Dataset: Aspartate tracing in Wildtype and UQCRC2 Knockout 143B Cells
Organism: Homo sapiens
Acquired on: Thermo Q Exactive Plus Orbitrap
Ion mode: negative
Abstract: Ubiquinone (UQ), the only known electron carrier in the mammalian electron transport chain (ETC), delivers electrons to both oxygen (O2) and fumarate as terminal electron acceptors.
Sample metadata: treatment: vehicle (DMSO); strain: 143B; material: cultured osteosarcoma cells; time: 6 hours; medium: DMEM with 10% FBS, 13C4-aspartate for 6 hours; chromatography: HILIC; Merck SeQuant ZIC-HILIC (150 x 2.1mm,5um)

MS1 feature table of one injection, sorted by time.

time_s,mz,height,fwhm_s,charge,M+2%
955,122.035,1.3e5,7,-,-
955,134.035,9.0e4,10,-,-
955,130.040,6.6e4,16,-,-
955,118.040,6.4e4,20,-,-
955,81.044,5.0e4,17,-,-
955,175.061,5.0e4,17,-,-
955,107.043,4.2e4,9,-,-
955,147.066,4.1e4,7,-,-
955,119.024,4.1e4,9,-,-
955,187.061,3.6e4,17,-,-
955,202.072,3.4e4,6,-,-
955,144.055,3.1e4,7,-,-
955,173.046,3.1e4,6,-,-
955,93.008,2.9e4,12,-,-
955,211.170,2.3e4,17,-,-
956,144.065,3.1e4,44,-,-
956,129.037,3.1e4,17,-,-
956,97.039,3.1e4,22,-,-
957,158.128,3.0e4,10,-,-
957,195.138,2.7e4,12,-,-
959,91.930,3.0e4,6,-,-
959,218.851,2.8e4,13,-,-
960,137.891,3.5e4,47,-,-
960,143.034,3.1e4,7,-,-
960,150.055,2.4e4,9,-,-
962,116.931,4.8e4,35,-,-
963,147.066,3.6e4,6,-,-
963,186.157,2.5e4,20,-,-
963,127.050,2.4e4,10,-,-
963,156.894,2.3e4,22,-,-
965,121.051,6.9e4,16,-,-
965,107.024,3.6e4,9,-,-
965,164.115,2.8e4,23,-,-
966,157.115,7.1e4,17,-,-
966,116.923,4.6e4,10,-,-
966,107.043,4.2e4,6,-,-
968,105.054,3.4e4,45,-,-
968,126.091,2.6e4,19,-,-
968,122.966,2.5e4,26,-,-
968,164.954,2.2e4,6,-,-
969,84.008,3.2e4,9,-,-
969,77.968,2.9e4,25,-,-
969,115.002,2.7e4,25,-,-
971,105.018,2.8e4,12,-,-
973,157.116,6.6e4,7,-,-
973,189.077,4.5e4,10,-,-
973,108.019,4.2e4,17,-,-
973,125.034,3.4e4,10,-,-
973,134.046,2.8e4,9,-,-
973,139.006,2.2e4,13,-,-
975,133.984,2.9e4,22,-,-
975,139.050,2.6e4,6,-,-
975,97.064,2.4e4,12,-,-
978,126.091,2.3e4,7,-,-
979,149.046,2.5e4,6,-,-
979,191.107,2.4e4,10,-,-
981,168.910,2.2e4,9,-,-
981,123.901,2.2e4,9,-,-
982,99.080,2.4e4,7,-,-
984,150.055,3.1e4,6,-,-
985,160.891,2.5e4,12,-,-
987,126.018,2.6e4,12,-,-
